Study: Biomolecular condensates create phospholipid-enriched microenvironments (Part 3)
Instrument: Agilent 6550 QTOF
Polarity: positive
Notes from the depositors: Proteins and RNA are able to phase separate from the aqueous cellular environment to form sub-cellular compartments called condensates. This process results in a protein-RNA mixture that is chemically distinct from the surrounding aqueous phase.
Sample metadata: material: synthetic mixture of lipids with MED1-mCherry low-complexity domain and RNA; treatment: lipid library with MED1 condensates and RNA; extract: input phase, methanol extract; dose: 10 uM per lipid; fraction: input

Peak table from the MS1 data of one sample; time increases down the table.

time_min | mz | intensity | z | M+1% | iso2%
2.69 | 229.068 | 4.5e4 | - | - | -
2.69 | 131.033 | 3.7e4 | - | - | -
2.69 | 521.163 | 3.5e4 | - | - | -
2.69 | 316.211 | 3.4e4 | - | - | -
2.69 | 111.090 | 3.1e4 | - | - | -
2.69 | 555.293 | 2.7e4 | 1 | 31 | -
2.69 | 117.091 | 2.4e4 | - | - | -
2.69 | 502.192 | 1.7e4 | - | - | -
2.69 | 59.048 | 1.6e4 | - | - | -
2.69 | 299.257 | 1.5e4 | - | - | -
2.69 | 267.193 | 1.3e4 | - | - | -
2.69 | 255.123 | 1.2e4 | - | - | -
2.69 | 553.509 | 1.1e4 | - | - | -
2.69 | 285.241 | 1.1e4 | - | - | -
2.69 | 339.289 | 1.0e4 | - | - | -
2.69 | 860.666 | 1.0e4 | - | - | -
2.69 | 355.284 | 9.2e3 | - | - | -
2.69 | 325.308 | 8.6e3 | - | - | -
2.71 | 317.057 | 4.4e4 | - | - | -
2.71 | 219.137 | 3.1e4 | - | - | -
2.71 | 185.027 | 2.9e4 | - | - | -
2.71 | 312.128 | 2.3e4 | - | - | -
2.71 | 207.065 | 2.3e4 | - | - | -
2.71 | 351.226 | 2.1e4 | - | - | -
2.73 | 299.162 | 4.7e4 | - | - | -
2.75 | 238.144 | 4.1e4 | - | - | -
2.75 | 164.092 | 3.8e4 | - | - | -
2.75 | 165.054 | 3.1e4 | - | - | -
2.75 | 245.100 | 2.6e4 | - | - | -
2.78 | 129.066 | 4.0e4 | - | - | -
2.78 | 162.076 | 1.9e4 | - | - | -
2.79 | 144.066 | 4.1e4 | - | - | -
2.79 | 255.194 | 2.6e4 | - | - | -
2.81 | 61.039 | 1.8e4 | - | - | -
2.83 | 291.266 | 2.7e4 | - | - | -
2.83 | 177.112 | 2.1e4 | - | - | -
2.84 | 241.217 | 2.9e4 | - | - | -
2.84 | 241.180 | 2.9e4 | - | - | -
2.84 | 255.232 | 2.9e4 | - | - | -
2.84 | 307.300 | 2.8e4 | - | - | -
2.84 | 227.165 | 2.5e4 | - | - | -
2.84 | 263.236 | 2.4e4 | - | - | -
2.84 | 134.081 | 2.3e4 | - | - | -
2.84 | 283.264 | 2.2e4 | - | - | -
2.84 | 282.207 | 2.1e4 | - | - | -
2.84 | 297.279 | 2.0e4 | - | - | -
2.84 | 257.177 | 1.9e4 | - | - | -
2.84 | 311.256 | 1.9e4 | - | - | -
2.84 | 89.059 | 1.8e4 | - | - | -
2.84 | 313.274 | 1.8e4 | - | - | -
2.84 | 243.160 | 1.8e4 | - | - | -
2.86 | 254.175 | 3.4e4 | - | - | -
2.86 | 237.222 | 3.3e4 | - | - | -
2.86 | 213.151 | 2.7e4 | - | - | -
2.86 | 209.154 | 2.6e4 | - | - | -
2.86 | 283.226 | 2.3e4 | - | - | -
2.86 | 271.191 | 1.8e4 | - | - | -
2.88 | 236.128 | 1.7e4 | - | - | -
2.89 | 279.162 | 2.4e4 | - | - | -
2.89 | 351.226 | 2.3e4 | - | - | -
2.91 | 149.024 | 3.8e4 | - | - | -
2.91 | 227.201 | 2.8e4 | - | - | -
2.91 | 213.186 | 2.5e4 | - | - | -
2.93 | 260.167 | 4.2e4 | - | - | -
2.93 | 223.206 | 4.2e4 | - | - | -
2.93 | 269.247 | 3.0e4 | - | - | -
2.93 | 370.259 | 1.8e4 | - | - | -
2.98 | 353.232 | 4.6e4 | - | - | -
2.98 | 149.031 | 3.8e4 | - | - | -
2.98 | 354.235 | 3.1e4 | - | - | -
2.98 | 227.208 | 2.5e4 | - | - | -
2.98 | 307.308 | 2.4e4 | - | - | -
2.98 | 279.169 | 2.3e4 | - | - | -
2.98 | 335.339 | 2.1e4 | - | - | -
2.98 | 219.146 | 2.0e4 | - | - | -
2.98 | 282.215 | 2.0e4 | - | - | -
2.99 | 238.152 | 3.2e4 | - | - | -
2.99 | 209.163 | 3.0e4 | - | - | -
2.99 | 241.224 | 2.9e4 | - | - | -
2.99 | 241.188 | 2.5e4 | - | - | -
2.99 | 283.233 | 2.2e4 | - | - | -
2.99 | 271.199 | 2.0e4 | - | - | -
2.99 | 342.236 | 1.8e4 | - | - | -
3.01 | 223.128 | 2.6e4 | - | - | -
3.01 | 331.267 | 2.5e4 | - | - | -
3.03 | 255.203 | 2.6e4 | - | - | -
3.03 | 236.099 | 2.4e4 | - | - | -
3.03 | 213.194 | 2.3e4 | - | - | -
3.03 | 213.159 | 2.3e4 | - | - | -
3.04 | 291.272 | 2.8e4 | - | - | -
3.06 | 235.187 | 2.2e4 | - | - | -
3.08 | 260.175 | 4.4e4 | - | - | -
3.08 | 351.230 | 2.5e4 | - | - | -
3.08 | 263.243 | 2.3e4 | - | - | -
3.09 | 129.073 | 3.9e4 | - | - | -
3.09 | 121.051 | 3.8e4 | - | - | -
3.12 | 190.099 | 2.2e4 | - | - | -
3.16 | 247.101 | 4.6e4 | - | - | -
3.16 | 143.089 | 4.4e4 | - | - | -
3.19 | 190.094 | 2.3e4 | - | - | -
3.24 | 220.174 | 3.8e4 | - | - | -
3.26 | 149.024 | 2.3e4 | - | - | -
3.26 | 291.264 | 1.9e4 | - | - | -
3.29 | 901.237 | 2.1e4 | - | - | -
3.29 | 277.108 | 2.0e4 | - | - | -
3.31 | 295.197 | 3.7e4 | - | - | -
3.31 | 331.260 | 2.0e4 | - | - | -
3.32 | 133.088 | 2.1e4 | - | - | -
3.39 | 206.103 | 4.6e4 | - | - | -
3.41 | 250.131 | 2.5e4 | - | - | -
3.41 | 188.091 | 2.5e4 | - | - | -
3.44 | 122.097 | 2.1e4 | - | - | -
3.46 | 177.088 | 2.0e4 | - | - | -
3.49 | 190.090 | 2.6e4 | - | - | -
3.54 | 266.213 | 2.9e4 | - | - | -
3.56 | 236.095 | 2.2e4 | - | - | -
3.57 | 260.166 | 4.4e4 | - | - | -
3.62 | 129.066 | 4.0e4 | - | - | -
3.69 | 262.129 | 2.6e4 | - | - | -
3.70 | 326.110 | 3.0e4 | - | - | -
3.84 | 344.209 | 4.2e4 | - | - | -
3.84 | 328.234 | 2.0e4 | - | - | -
4.15 | 238.144 | 1.8e4 | - | - | -
4.17 | 149.023 | 2.1e4 | - | - | -
4.17 | 241.216 | 1.8e4 | - | - | -
4.18 | 122.096 | 2.1e4 | - | - | -
4.20 | 89.071 | 2.8e4 | - | - | -
4.20 | 291.263 | 2.0e4 | - | - | -
4.22 | 415.212 | 2.2e4 | - | - | -
4.22 | 321.315 | 1.8e4 | - | - | -
4.23 | 198.149 | 2.5e4 | - | - | -
4.23 | 292.191 | 2.2e4 | - | - | -
4.25 | 209.157 | 2.3e4 | - | - | -
4.25 | 236.095 | 2.2e4 | - | - | -
4.28 | 194.103 | 3.4e4 | - | - | -
4.32 | 774.590 | 2.3e4 | - | - | -
4.32 | 351.227 | 2.0e4 | - | - | -
4.48 | 388.236 | 4.1e4 | - | - | -
4.50 | 206.139 | 2.3e4 | - | - | -
4.53 | 365.157 | 2.6e4 | - | - | -
4.58 | 277.143 | 3.4e4 | - | - | -
4.75 | 415.212 | 2.0e4 | - | - | -
4.83 | 353.232 | 1.9e4 | - | - | -
4.89 | 149.023 | 2.0e4 | - | - | -
4.91 | 206.139 | 3.3e4 | - | - | -
4.91 | 236.093 | 2.2e4 | - | - | -
4.91 | 292.191 | 2.0e4 | - | - | -
4.91 | 774.590 | 1.8e4 | - | - | -
5.18 | 198.113 | 1.9e4 | - | - | -
5.31 | 393.210 | 2.5e4 | - | - | -
5.49 | 235.180 | 3.5e4 | - | - | -
5.77 | 340.125 | 2.6e4 | - | - | -
5.87 | 196.046 | 2.5e4 | - | - | -
5.95 | 415.254 | 2.3e4 | - | - | -
6.17 | 593.443 | 2.6e4 | 2 | 72 | -
6.40 | 210.080 | 4.0e4 | - | - | -
6.45 | 295.195 | 2.5e4 | - | - | -
6.50 | 615.457 | 3.3e4 | 2 | 72 | -
6.62 | 921.244 | 2.9e4 | - | - | -
6.70 | 226.152 | 2.0e4 | - | - | -
6.71 | 208.169 | 3.2e4 | - | - | -
6.83 | 637.469 | 3.6e4 | 2 | 78 | -
7.00 | 249.108 | 3.6e4 | - | - | -
7.04 | 173.092 | 2.3e4 | - | - | -
7.16 | 659.483 | 3.4e4 | 2 | 75 | -
7.18 | 609.146 | 4.0e4 | - | - | -
7.21 | 901.237 | 3.5e4 | - | - | -
7.21 | 351.154 | 2.3e4 | - | - | -
7.21 | 191.103 | 1.8e4 | - | - | -
7.26 | 420.332 | 2.0e4 | - | - | -
7.36 | 331.259 | 1.9e4 | - | - | -
7.43 | 681.496 | 3.5e4 | 2 | 72 | -
7.46 | 210.100 | 2.6e4 | - | - | -
7.46 | 166.087 | 2.2e4 | - | - | -
7.59 | 236.096 | 3.6e4 | - | - | -
7.62 | 89.070 | 1.6e4 | - | - | -
7.69 | 703.509 | 2.8e4 | 2 | 77 | -
7.71 | 321.315 | 1.6e4 | - | - | -
7.79 | 307.201 | 1.4e4 | - | - | -
7.82 | 689.493 | 1.1e4 | - | - | -
7.86 | 629.153 | 3.1e4 | - | - | -
7.89 | 222.149 | 2.7e4 | - | - | -
7.89 | 272.080 | 2.3e4 | - | - | -
7.89 | 299.258 | 9.1e3 | - | - | -
7.89 | 901.238 | 8.9e3 | - | - | -
7.91 | 176.093 | 3.4e4 | - | - | -
7.91 | 399.357 | 1.9e4 | - | - | -
7.91 | 253.132 | 1.8e4 | - | - | -
7.91 | 270.157 | 1.4e4 | - | - | -
7.91 | 313.237 | 1.2e4 | - | - | -
7.92 | 275.111 | 2.7e4 | - | - | -
7.92 | 316.213 | 1.3e4 | - | - | -
7.92 | 943.225 | 1.1e4 | - | - | -
7.92 | 645.127 | 1.1e4 | - | - | -
7.92 | 265.253 | 8.7e3 | - | - | -
7.94 | 725.522 | 2.2e4 | 2 | 77 | -
7.94 | 192.089 | 1.1e4 | - | - | -
7.94 | 394.260 | 9.1e3 | - | - | -
7.96 | 424.270 | 1.1e4 | - | - | -
7.97 | 198.150 | 1.2e4 | - | - | -
7.97 | 309.205 | 8.9e3 | - | - | -
7.99 | 226.189 | 1.6e4 | - | - | -
7.99 | 609.147 | 1.2e4 | - | - | -
8.01 | 208.135 | 2.4e4 | - | - | -
8.01 | 102.091 | 1.7e4 | - | - | -
8.02 | 332.057 | 1.1e4 | - | - | -
8.04 | 321.315 | 1.7e4 | - | - | -
8.05 | 371.325 | 4.3e4 | 1 | 26 | -
8.09 | 121.051 | 1.9e4 | - | - | -
8.12 | 102.055 | 3.5e4 | - | - | -
8.12 | 144.066 | 1.8e4 | - | - | -
8.12 | 609.147 | 1.1e4 | - | - | -
8.14 | 130.050 | 4.4e4 | - | - | -
8.14 | 230.064 | 4.2e4 | - | - | -
8.15 | 192.123 | 3.0e4 | - | - | -
8.15 | 424.270 | 1.3e4 | - | - | -
8.15 | 86.096 | 1.0e4 | - | - | -
8.17 | 132.102 | 2.8e4 | - | - | -
8.17 | 568.457 | 2.0e4 | - | - | -
8.17 | 393.057 | 9.7e3 | - | - | -
8.22 | 747.534 | 1.4e4 | 2 | 81 | -
8.25 | 540.427 | 4.1e4 | - | - | -
8.25 | 317.083 | 4.0e4 | - | - | -
8.25 | 316.213 | 1.5e4 | - | - | -
8.30 | 541.430 | 1.5e4 | - | - | -
8.30 | 236.166 | 1.4e4 | - | - | -
8.30 | 264.196 | 1.0e4 | - | - | -
8.30 | 383.328 | 9.6e3 | - | - | -
8.30 | 249.185 | 9.3e3 | - | - | -
8.30 | 324.216 | 8.8e3 | - | - | -
8.32 | 425.289 | 1.6e4 | - | - | -
8.32 | 188.091 | 1.2e4 | - | - | -
8.32 | 365.243 | 8.3e3 | - | - | -
8.34 | 153.064 | 1.3e4 | - | - | -
8.34 | 342.228 | 1.2e4 | - | - | -
8.34 | 297.241 | 1.2e4 | - | - | -
8.34 | 338.234 | 9.5e3 | - | - | -
8.34 | 167.080 | 9.1e3 | - | - | -
8.34 | 250.181 | 8.8e3 | - | - | -
8.35 | 241.182 | 1.3e4 | - | - | -
8.35 | 323.185 | 1.3e4 | - | - | -
8.35 | 359.184 | 1.1e4 | - | - | -
8.35 | 337.063 | 1.0e4 | - | - | -
8.35 | 280.191 | 1.0e4 | - | - | -
8.35 | 64.015 | 9.2e3 | - | - | -
8.37 | 122.081 | 3.4e4 | - | - | -
8.37 | 332.184 | 2.6e4 | - | - | -
8.37 | 319.137 | 2.3e4 | - | - | -
8.37 | 790.632 | 2.1e4 | 1 | 48 | -
8.37 | 314.183 | 1.8e4 | - | - | -
8.37 | 378.177 | 1.3e4 | - | - | -
8.37 | 168.102 | 1.2e4 | - | - | -
8.37 | 376.211 | 1.1e4 | - | - | -
8.38 | 177.087 | 3.7e4 | - | - | -
8.38 | 349.143 | 1.4e4 | - | - | -
8.38 | 200.053 | 1.2e4 | - | - | -
8.38 | 331.132 | 1.1e4 | - | - | -
8.38 | 265.180 | 9.5e3 | - | - | -
8.38 | 167.108 | 8.1e3 | - | - | -
8.38 | 281.138 | 8.0e3 | - | - | -
8.42 | 214.033 | 2.8e4 | - | - | -
8.42 | 267.125 | 9.8e3 | - | - | -
8.44 | 391.019 | 2.4e4 | - | - | -
8.45 | 812.547 | 3.6e4 | 1 | 53 | -
8.45 | 192.051 | 3.3e4 | - | - | -
8.45 | 200.129 | 8.2e3 | - | - | -
8.45 | 303.269 | 7.2e3 | - | - | -
8.47 | 249.109 | 3.0e4 | - | - | -
8.47 | 146.045 | 1.3e4 | - | - | -
8.52 | 192.123 | 3.5e4 | - | - | -
8.52 | 275.111 | 8.2e3 | - | - | -
8.52 | 769.549 | 7.7e3 | 2 | 102 | -
8.53 | 227.200 | 2.0e4 | - | - | -
8.53 | 315.259 | 1.4e4 | - | - | -
8.53 | 165.055 | 1.1e4 | - | - | -
8.53 | 205.159 | 1.0e4 | - | - | -
8.55 | 208.123 | 2.3e4 | - | - | -
8.55 | 269.247 | 1.7e4 | - | - | -
8.55 | 327.210 | 1.0e4 | - | - | -
8.55 | 267.196 | 9.8e3 | - | - | -
8.55 | 181.122 | 9.1e3 | - | - | -
8.57 | 149.060 | 1.3e4 | - | - | -
8.57 | 308.188 | 8.1e3 | - | - | -
8.58 | 213.185 | 2.1e4 | - | - | -
8.58 | 238.145 | 1.9e4 | - | - | -
8.58 | 173.056 | 1.9e4 | - | - | -
8.58 | 134.081 | 1.5e4 | - | - | -
8.58 | 162.077 | 1.5e4 | - | - | -
8.58 | 227.163 | 1.4e4 | - | - | -
8.58 | 675.467 | 9.7e3 | - | - | -
8.58 | 152.071 | 7.5e3 | - | - | -
8.58 | 183.102 | 7.4e3 | - | - | -
8.58 | 169.088 | 7.2e3 | - | - | -
8.60 | 124.086 | 4.5e4 | - | - | -
8.60 | 295.201 | 3.7e4 | - | - | -
8.60 | 774.590 | 2.6e4 | - | - | -
8.60 | 354.231 | 1.6e4 | - | - | -
8.60 | 269.211 | 1.4e4 | - | - | -
8.60 | 289.250 | 1.1e4 | - | - | -
8.60 | 230.176 | 8.8e3 | - | - | -
8.60 | 261.242 | 8.6e3 | - | - | -
8.60 | 269.175 | 8.2e3 | - | - | -
8.60 | 232.151 | 6.9e3 | - | - | -
8.60 | 328.289 | 6.5e3 | - | - | -
8.62 | 199.169 | 1.5e4 | - | - | -
8.62 | 210.117 | 1.4e4 | - | - | -
8.62 | 224.165 | 1.2e4 | - | - | -
8.62 | 282.279 | 9.3e3 | - | - | -
8.62 | 328.214 | 7.8e3 | - | - | -
8.62 | 123.081 | 7.4e3 | - | - | -
8.62 | 171.110 | 7.3e3 | - | - | -
8.63 | 209.155 | 3.5e4 | 1 | 21 | -
8.63 | 696.438 | 3.3e4 | 1 | 38 | -
8.63 | 224.128 | 2.4e4 | - | - | -
8.63 | 292.191 | 2.1e4 | - | - | -
8.63 | 209.189 | 2.0e4 | - | - | -
8.63 | 255.195 | 1.4e4 | - | - | -
8.63 | 239.164 | 1.2e4 | - | - | -
8.63 | 309.205 | 1.2e4 | - | - | -
8.63 | 276.190 | 1.1e4 | - | - | -
8.63 | 327.289 | 1.1e4 | - | - | -
8.63 | 243.195 | 9.8e3 | - | - | -
8.63 | 256.263 | 9.7e3 | - | - | -
8.63 | 285.174 | 8.9e3 | - | - | -
8.63 | 163.076 | 8.4e3 | - | - | -
8.63 | 234.185 | 8.3e3 | - | - | -
8.63 | 89.035 | 7.7e3 | - | - | -
8.63 | 252.126 | 7.7e3 | - | - | -
8.63 | 95.085 | 7.3e3 | - | - | -
8.63 | 253.215 | 6.8e3 | - | - | -
8.63 | 292.271 | 6.6e3 | - | - | -
8.63 | 247.226 | 6.3e3 | - | - | -
8.63 | 399.354 | 6.3e3 | - | - | -
8.63 | 109.101 | 5.9e3 | - | - | -
8.63 | 386.258 | 5.9e3 | - | - | -
8.63 | 442.281 | 5.7e3 | - | - | -
8.63 | 583.415 | 5.7e3 | - | - | -
8.63 | 261.221 | 5.6e3 | - | - | -
8.63 | 230.143 | 5.1e3 | - | - | -
8.65 | 237.221 | 4.5e4 | 1 | 20 | -
8.65 | 279.160 | 2.4e4 | 1 | 30 | -
8.65 | 338.342 | 2.0e4 | - | - | -
8.65 | 792.629 | 1.9e4 | 1 | 61 | -
8.65 | 196.170 | 1.7e4 | - | - | -
8.65 | 277.251 | 1.7e4 | - | - | -
8.65 | 266.212 | 1.6e4 | - | - | -
8.65 | 335.331 | 1.6e4 | - | - | -
8.65 | 154.086 | 1.5e4 | - | - | -
8.65 | 265.253 | 1.3e4 | - | - | -
8.65 | 309.173 | 1.2e4 | - | - | -
8.65 | 410.255 | 1.1e4 | - | - | -
8.65 | 254.175 | 1.1e4 | - | - | -
8.65 | 276.194 | 1.1e4 | - | - | -
8.65 | 250.988 | 9.3e3 | - | - | -
8.65 | 354.285 | 9.0e3 | - | - | -
8.65 | 229.144 | 8.6e3 | - | - | -
8.65 | 775.594 | 8.4e3 | - | - | -
8.65 | 275.237 | 7.7e3 | - | - | -
8.65 | 357.238 | 7.7e3 | - | - | -
8.65 | 255.158 | 7.6e3 | - | - | -
8.65 | 314.267 | 7.5e3 | - | - | -
8.65 | 275.256 | 7.2e3 | - | - | -
8.65 | 256.192 | 6.6e3 | - | - | -
8.65 | 275.164 | 6.4e3 | - | - | -
8.65 | 191.070 | 6.1e3 | - | - | -
8.65 | 177.059 | 5.6e3 | - | - | -
8.67 | 263.235 | 2.7e4 | - | - | -
8.67 | 149.023 | 2.2e4 | - | - | -
8.67 | 241.216 | 2.0e4 | - | - | -
8.67 | 255.232 | 1.6e4 | - | - | -
8.67 | 219.174 | 1.2e4 | - | - | -
8.67 | 391.285 | 1.1e4 | - | - | -
8.67 | 299.257 | 1.1e4 | - | - | -
8.67 | 257.210 | 1.0e4 | - | - | -
8.67 | 301.239 | 9.6e3 | - | - | -
8.67 | 228.232 | 8.5e3 | - | - | -
8.67 | 191.105 | 8.2e3 | - | - | -
8.67 | 284.295 | 7.6e3 | - | - | -
8.67 | 663.454 | 7.6e3 | - | - | -
8.67 | 308.118 | 7.1e3 | - | - | -
8.67 | 259.159 | 7.0e3 | - | - | -
8.67 | 339.338 | 6.7e3 | - | - | -
8.67 | 530.209 | 6.5e3 | - | - | -
8.67 | 428.270 | 6.5e3 | - | - | -
8.67 | 227.128 | 6.2e3 | - | - | -
8.68 | 277.181 | 3.8e4 | 1 | 28 | -
8.68 | 307.300 | 2.0e4 | 1 | 31 | -
8.68 | 148.061 | 1.8e4 | - | - | -
8.68 | 255.124 | 1.7e4 | - | - | -
8.68 | 313.198 | 1.4e4 | - | - | -
8.68 | 267.159 | 1.3e4 | - | - | -
8.68 | 206.079 | 1.2e4 | - | - | -
8.68 | 283.264 | 1.1e4 | - | - | -
8.68 | 271.226 | 1.1e4 | - | - | -
8.68 | 650.475 | 1.1e4 | - | - | -
8.68 | 259.198 | 9.9e3 | - | - | -
8.68 | 339.229 | 9.6e3 | - | - | -
8.68 | 329.271 | 8.5e3 | - | - | -
8.68 | 308.280 | 7.4e3 | - | - | -
8.68 | 236.130 | 7.1e3 | - | - | -
